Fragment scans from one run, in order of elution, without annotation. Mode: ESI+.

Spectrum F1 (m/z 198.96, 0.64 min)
strong (>30%): 174.97 138.95 156.96 158.97 120.95 175.97 140.96
medium (5-30%): 156.47 75.88 152.94 153.75 66.59 106.99 50.35 116.94 139.96 166.97 178.93 125.85 106.54 170.97 191.94

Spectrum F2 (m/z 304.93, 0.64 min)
strong (>30%): 227.88 263.90 261.90 226.92 127.88 270.43 200.95 284.92 145.93 160.43 243.92 248.95 200.88 235.08 238.89 245.89 264.90 145.90 229.89 283.15 244.93 230.87

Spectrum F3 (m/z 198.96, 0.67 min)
strong (>30%): 174.97 156.97 138.95 122.95 175.98
medium (5-30%): 104.94 178.95 134.94 169.43 120.95 140.96 96.55 154.95 148.95 135.93 108.09 113.97 152.95 139.95 68.19 121.95 159.96

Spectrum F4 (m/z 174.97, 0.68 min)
strong (>30%): 156.96 174.98 138.95 122.96 157.96 120.95 124.98 116.93 85.61 88.96 127.65 125.97 133.98 149.19 145.48
medium (5-30%): 158.97 97.29 134.94 120.93 140.96 98.46 67.19

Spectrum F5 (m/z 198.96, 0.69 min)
strong (>30%): 138.95 156.96 174.97 138.97 176.98 120.95 136.95 172.97 90.07
medium (5-30%): 134.95 122.95 84.12 138.88 152.95 97.09 193.98 46.22 123.94 150.95 97.99 117.93 139.98

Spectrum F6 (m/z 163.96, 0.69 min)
strong (>30%): 142.99 134.98 78.15 163.97 115.98 106.96 116.97 61.70 125.10 97.96 157.98 134.95 148.95 88.95 133.98 117.93 100.94 160.22
medium (5-30%): 124.92 99.36 145.16 158.96

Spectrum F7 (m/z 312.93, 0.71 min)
strong (>30%): 276.91 258.90 312.93 294.92
medium (5-30%): 290.89 169.10 282.90 175.03 262.57 270.41 57.01 260.90 238.88 256.91 121.07 145.70 198.94 200.96 263.88 288.91 260.93 278.89

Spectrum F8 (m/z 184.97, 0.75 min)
strong (>30%): 133.98 156.97 152.95 134.94 127.95 98.47 174.99 134.98 158.96
medium (5-30%): 121.98 120.95 137.94 142.99 88.96 163.97 129.82 106.97 133.91 97.95 90.96 138.17 159.49

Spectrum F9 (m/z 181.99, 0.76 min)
strong (>30%): 133.98 97.96 116.93 120.31 106.96 134.96 115.97 66.26 124.97 174.97 84.30 163.96 170.97 104.64 164.46 172.96 120.96 104.91 143.98 127.94 131.98 125.01

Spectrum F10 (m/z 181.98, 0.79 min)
strong (>30%): 133.98 97.97 115.97 88.95
medium (5-30%): 106.97 124.97 110.97 127.93 132.28 163.97 138.97 134.94 142.99 120.95 105.06 116.93 118.95 139.95 156.97 172.97 98.45 104.72

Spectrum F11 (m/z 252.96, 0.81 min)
strong (>30%): 234.95 198.93 216.94
medium (5-30%): 252.95 200.92 180.92 208.93 174.48 218.94 235.94 201.93 96.93 165.90 232.96 236.94 217.94 230.93 202.89 232.92 163.90 174.44 201.95

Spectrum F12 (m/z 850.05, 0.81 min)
strong (>30%): 808.00 128.19 760.04
medium (5-30%): 662.67 563.96 474.85 534.25 543.98 635.97 543.93 207.01 256.69 698.99 272.24 431.95 524.02 685.72 695.99 564.02 581.39 547.83 675.95

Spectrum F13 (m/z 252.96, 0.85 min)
strong (>30%): 234.95 198.93 216.94 235.95 221.92 180.92
medium (5-30%): 182.94 236.43 172.97 252.96 207.89 156.47 167.92 173.04 217.93 217.92 47.08 175.04 141.98 183.91 230.93 53.86

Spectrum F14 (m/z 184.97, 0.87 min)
strong (>30%): 133.98 124.97 172.96 115.97 116.97
medium (5-30%): 63.77 142.98 55.38 106.97 144.49 152.95 86.82 116.46 143.00 88.95 125.97 134.94 176.99 99.95 151.00 157.98 158.97

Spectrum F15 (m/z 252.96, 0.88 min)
strong (>30%): 234.95 198.93 216.94 218.94 180.92 46.76
medium (5-30%): 252.95 163.96 232.92 180.76 200.93 170.53 236.95 137.31 181.92 197.72 212.92 221.92 141.89 239.96 193.92 236.93

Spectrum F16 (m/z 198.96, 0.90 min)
strong (>30%): 156.96 174.98 120.95 157.96 108.79 141.93 159.97 158.97 134.00 72.98 139.97 78.12 138.95 143.00 164.63
medium (5-30%): 106.44 123.95 134.94 50.29 140.96 122.94 175.99

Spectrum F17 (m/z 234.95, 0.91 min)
strong (>30%): 216.94 234.95 208.93 192.43 218.94 173.99 199.07 128.94 183.92 198.93 175.98 174.99 204.93 206.93 149.73 168.92 194.94 107.28 180.92
medium (5-30%): 117.19 132.90 178.92

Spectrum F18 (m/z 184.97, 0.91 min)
strong (>30%): 115.97 133.98 142.98 88.95 124.97
medium (5-30%): 134.47 97.96 174.99 117.96 154.95 134.98 117.47 127.95 138.97 142.94 106.96 116.97 101.98 109.31 76.78 156.98 117.18

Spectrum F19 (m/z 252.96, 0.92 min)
strong (>30%): 234.95 198.93 216.94
medium (5-30%): 252.95 180.92 236.94 200.95 236.95 52.94 155.92 211.90 104.02 217.93 235.95 218.93 118.93 165.91 167.93 116.59 150.81 155.22 130.69

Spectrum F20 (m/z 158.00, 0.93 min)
strong (>30%): 133.98 124.98
medium (5-30%): 88.96 116.93 134.50 148.95 94.36 115.97 120.94 97.96 107.96 135.97 125.48 138.95 134.48 134.94 142.99 144.46 122.53 85.33 124.78 118.91

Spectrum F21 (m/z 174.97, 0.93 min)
strong (>30%): 156.96 174.97 115.98 142.98 138.95 120.94 139.95
medium (5-30%): 138.97 124.97 137.96 50.57 125.97 157.21 143.80 141.99 133.98 154.96 47.18 146.10 106.97 142.96 163.96

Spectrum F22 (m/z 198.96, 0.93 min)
strong (>30%): 156.97 138.95 174.97 176.98 140.95
medium (5-30%): 148.95 175.98 152.97 101.95 101.82 102.29 172.97 118.93 64.60 80.10 141.98 74.38 134.94 139.95 159.37 195.91 51.32

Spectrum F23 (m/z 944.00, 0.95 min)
strong (>30%): 943.99 660.70
medium (5-30%): 404.49 47.38 789.98 666.88 642.77 453.01 772.27 563.84 435.37 480.47 657.92 944.20 902.03 944.10 498.61 776.26 900.63 688.91 941.40 902.99

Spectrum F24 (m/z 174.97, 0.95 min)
strong (>30%): 156.96 168.96 120.96
medium (5-30%): 55.27 90.79 124.97 127.99 116.99 121.95 163.05 140.96 45.40 133.98 136.94 58.52 97.99 48.94 116.93 158.98 134.94 166.96 131.97

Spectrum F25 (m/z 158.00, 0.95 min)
strong (>30%): 116.93 124.97 88.95 133.98 116.98 134.95 97.96 115.97 118.92 109.50 142.98 106.96 136.94 148.97 126.99
medium (5-30%): 152.95 106.99 123.97 71.53 122.94 130.45 139.95

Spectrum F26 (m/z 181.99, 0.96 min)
strong (>30%): 142.99 133.98 124.97 115.97 143.99 106.97 170.98
medium (5-30%): 109.00 127.96 138.96 47.66 134.48 134.94 142.97 148.98 97.97 104.96 134.96 156.97 103.00 116.93 174.98

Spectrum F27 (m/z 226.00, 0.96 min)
strong (>30%): 138.97 120.96 175.98 137.42 143.94
medium (5-30%): 122.97 167.00 148.95 130.97 148.83 133.92 176.93 97.99 59.06 173.95 101.95 134.94 120.95 192.03 203.90 53.71 159.05

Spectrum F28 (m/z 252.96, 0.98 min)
strong (>30%): 234.95 216.94 198.93 183.91 235.95 218.94 208.93
medium (5-30%): 102.97 103.12 184.91 186.94 239.94 101.69 184.03 132.58 252.95 225.89 138.96 236.94 170.92 173.03 176.90

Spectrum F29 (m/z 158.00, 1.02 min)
strong (>30%): 88.95 133.98 115.97 106.96 134.94 143.49 134.48 151.99 125.47 97.96 46.46 116.46 140.96 134.06 138.02
medium (5-30%): 143.99 116.93 79.48 104.94 117.93 142.98 134.98

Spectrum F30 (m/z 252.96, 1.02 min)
strong (>30%): 198.93 234.95 216.93 199.94 132.90 217.94 192.44
medium (5-30%): 170.97 182.60 169.84 202.91 252.96 222.72 229.94 75.80 184.97 160.25 199.42 82.29 204.95 249.45 149.47

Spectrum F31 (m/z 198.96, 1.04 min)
strong (>30%): 174.97 156.97 138.95 116.93 158.98 140.96 107.00
medium (5-30%): 134.94 139.95 170.97 142.96 73.95 162.93 138.98 176.97 143.96 178.00 178.98 176.60 120.95 112.64 100.94

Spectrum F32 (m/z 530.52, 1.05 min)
strong (>30%): 368.89 430.79 138.42 509.92 339.53 312.46 413.84 436.81 422.81 316.06 498.50 147.05 416.34 309.41 468.80 321.93 401.85 197.05 269.89 320.87 475.82 368.03

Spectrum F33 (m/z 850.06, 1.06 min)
strong (>30%): 807.99 543.96 655.97 564.00 502.99
medium (5-30%): 175.98 248.99 339.94 708.11 227.93 370.01 659.19 809.01 847.01 359.94 391.96 644.56 647.72 715.71 135.01 288.01 350.98

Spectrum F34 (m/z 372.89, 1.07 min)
strong (>30%): 336.87 354.88 286.41 284.40 207.91 224.18 337.88 236.86 223.89 251.87 97.01 180.95 316.19 272.89 319.87 304.19 356.88 206.76 306.86 320.90 321.89 338.87

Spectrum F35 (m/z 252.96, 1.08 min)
strong (>30%): 234.95 216.94 198.93
medium (5-30%): 235.94 168.92 208.92 180.94 232.94 178.92 214.93 221.91 177.34 170.96 185.22 191.94 201.93 218.94 252.96 153.48 237.94 176.97 59.73

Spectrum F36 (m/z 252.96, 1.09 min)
strong (>30%): 216.94 234.95 198.93 208.92
medium (5-30%): 252.95 172.98 236.95 199.92 138.98 102.00 202.89 217.94 70.73 200.92 183.92 188.95 98.76 196.95 137.51 120.96 218.93 93.87

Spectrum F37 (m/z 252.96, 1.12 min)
strong (>30%): 234.95 198.93 216.94 252.96 236.94 180.92
medium (5-30%): 217.94 144.91 181.93 212.93 161.10 203.94 213.93 132.61 186.90 188.15 194.91 80.80 96.01 154.68 56.95 57.06

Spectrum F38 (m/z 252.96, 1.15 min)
strong (>30%): 198.93 234.95 212.92 180.91 252.96 216.94 199.92 200.93
medium (5-30%): 236.93 217.93 166.68 211.80 212.98 218.93 212.55 158.93 149.60 210.43 224.97 154.95 250.94 69.32

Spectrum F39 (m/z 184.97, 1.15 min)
strong (>30%): 124.98 133.98 138.95
medium (5-30%): 120.96 115.97 104.96 122.97 119.94 136.48 143.48 128.94 138.24 156.98 126.67 138.96 182.47 158.96 95.09 100.50 100.93 142.99 176.90

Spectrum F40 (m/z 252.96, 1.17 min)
strong (>30%): 234.95 216.94
medium (5-30%): 198.93 218.94 188.31 169.58 196.95 134.95 229.92 201.43 180.92 216.49 217.96 97.88 185.95 66.59 252.96 53.59 101.06 135.86 209.95 115.84

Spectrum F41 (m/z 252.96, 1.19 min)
strong (>30%): 234.95 198.93 216.94 252.97 168.93 180.92
medium (5-30%): 218.94 212.92 192.01 98.38 236.94 88.56 217.93 231.94 95.15 173.47 131.48 199.92 203.92 136.92 160.92 235.05

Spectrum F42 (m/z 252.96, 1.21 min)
strong (>30%): 198.93 234.95 216.94 236.95 180.92
medium (5-30%): 59.93 218.94 235.95 182.94 175.93 200.45 120.95 154.69 73.93 230.06 196.95 215.95 208.94 239.41 93.61 134.95 138.97

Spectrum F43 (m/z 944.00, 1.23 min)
strong (>30%): 943.98
medium (5-30%): 395.48 507.49 789.95 885.89 657.97 944.15 725.66 630.40 569.71 792.43 756.68 701.82 751.78 794.64 683.87 761.60 793.86 498.99 135.01 944.35 902.01

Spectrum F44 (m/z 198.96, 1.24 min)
strong (>30%): 138.95 159.97 156.97 106.99 116.93 148.10 85.77 135.87 125.03 175.98 122.94 133.59 157.96 176.99 62.46 174.98 99.98 53.52 168.92
medium (5-30%): 68.65 143.04 120.95

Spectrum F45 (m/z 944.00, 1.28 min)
strong (>30%): 943.99 348.47 789.29
medium (5-30%): 746.23 424.48 507.93 922.01 389.47 811.94 944.19 243.12 691.91 929.09 788.57 433.92 902.00 897.34 929.97 816.57 900.68 67.61 654.82

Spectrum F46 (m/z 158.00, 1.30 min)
strong (>30%): 133.98 124.97 152.95
medium (5-30%): 142.99 134.94 116.97 143.49 97.96 147.97 134.98 148.95 143.98 127.47 84.94 100.45 131.96 125.97 138.74 67.32 98.46 102.74 115.97

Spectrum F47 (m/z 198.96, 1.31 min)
strong (>30%): 156.96 174.97 158.97 122.95 140.96 138.96
medium (5-30%): 134.94 176.98 76.38 110.59 128.96 120.96 116.36 116.65 177.98 178.97 96.11 175.97 156.84 170.91 116.93 157.96

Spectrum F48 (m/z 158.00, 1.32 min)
strong (>30%): 142.99 134.94 97.96 133.98 124.97 98.46 157.95 84.70 137.95 88.96 126.47 116.93 117.93 117.97 106.96 115.97 143.25 108.96 109.00 144.98 107.46 106.11

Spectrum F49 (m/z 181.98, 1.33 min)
strong (>30%): 124.97 133.98 124.89 115.97 143.48 107.47 155.49 113.97 138.90 156.96 97.97 134.48 100.29 137.07 134.96 155.00 142.99 60.03 116.93 155.45 136.94 156.98

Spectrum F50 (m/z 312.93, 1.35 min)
strong (>30%): 276.90 294.91
medium (5-30%): 278.90 277.91 258.89 183.01 235.00 251.92 260.90 272.39 260.92 263.91 269.91 140.92 248.90 245.90 221.92 63.88 286.93 296.92 313.21 261.01

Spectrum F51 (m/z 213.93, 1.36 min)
strong (>30%): 133.98 95.89 51.94 98.45 106.96 172.97 95.08 115.97 97.96 187.12 150.96 146.44 125.47 126.00 138.96 193.94 116.93 183.44 194.92 156.97 175.00 74.98

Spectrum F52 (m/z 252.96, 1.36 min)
strong (>30%): 234.95 198.93 216.94 200.92 180.92
medium (5-30%): 235.95 218.92 217.94 199.93 166.57 205.94 173.65 203.94 252.96 179.94 218.94 175.36 249.43 185.93 218.63 94.75 117.33

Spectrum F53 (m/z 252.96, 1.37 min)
strong (>30%): 234.95 216.93 198.93 180.92 218.93 208.93
medium (5-30%): 235.95 236.94 86.17 185.47 213.92 143.71 155.92 231.93 160.94 181.08 214.91 252.96 121.83 153.60 248.93 183.92

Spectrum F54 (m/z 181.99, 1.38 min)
strong (>30%): 115.97 115.97 133.98 124.98 97.97 97.96 143.48 86.37 124.01 96.52 133.69 170.96 139.98 156.98 159.97 127.94 127.96 152.96 134.94 135.62 106.96 116.93

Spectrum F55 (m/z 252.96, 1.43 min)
strong (>30%): 234.95 198.93 252.95 216.94 208.93
medium (5-30%): 65.01 233.91 192.93 240.44 213.93 102.59 235.96 187.33 120.97 142.44 185.93 156.97 169.90 123.57 174.92 176.90 199.92

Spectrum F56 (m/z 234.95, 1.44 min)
strong (>30%): 234.95 198.93 152.96
medium (5-30%): 216.94 180.92 171.93 150.92 156.97 140.43 136.98 231.45 150.96 213.92 200.92 120.30 185.90 140.97 182.91 204.91 170.97 184.97 235.01

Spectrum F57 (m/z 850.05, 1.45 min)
strong (>30%): 808.00 809.01 675.98 175.99 339.93 165.94 816.64 248.91 580.72 297.93 619.70 655.99 317.95 328.96 810.00
medium (5-30%): 469.97 451.94 644.66 431.96 480.00 389.94 563.97

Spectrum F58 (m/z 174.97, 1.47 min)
strong (>30%): 138.95 120.95 174.97 98.46 156.96 124.98 116.93 157.96 140.96 139.95 133.97 80.37 83.73 134.98
medium (5-30%): 158.95 120.92 125.65 138.04 88.90 115.87 158.96 111.07

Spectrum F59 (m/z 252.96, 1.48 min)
strong (>30%): 234.95 216.94 198.93 252.96
medium (5-30%): 200.92 176.90 172.97 217.94 163.96 120.96 111.31 233.96 168.92 208.94 126.00 140.92 205.41 186.94 232.95 106.26 236.97 212.92

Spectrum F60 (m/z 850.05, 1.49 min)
strong (>30%): 808.00 676.00 809.01
medium (5-30%): 770.65 357.76 666.85 563.96 440.99 299.95 675.98 620.26 708.72 503.95 583.97 328.97 362.46 807.36 246.91 809.97 339.93 479.12 633.80

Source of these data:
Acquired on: maXis
Run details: run type: blank
Dataset: ICBG Stuffs Upload
Accession: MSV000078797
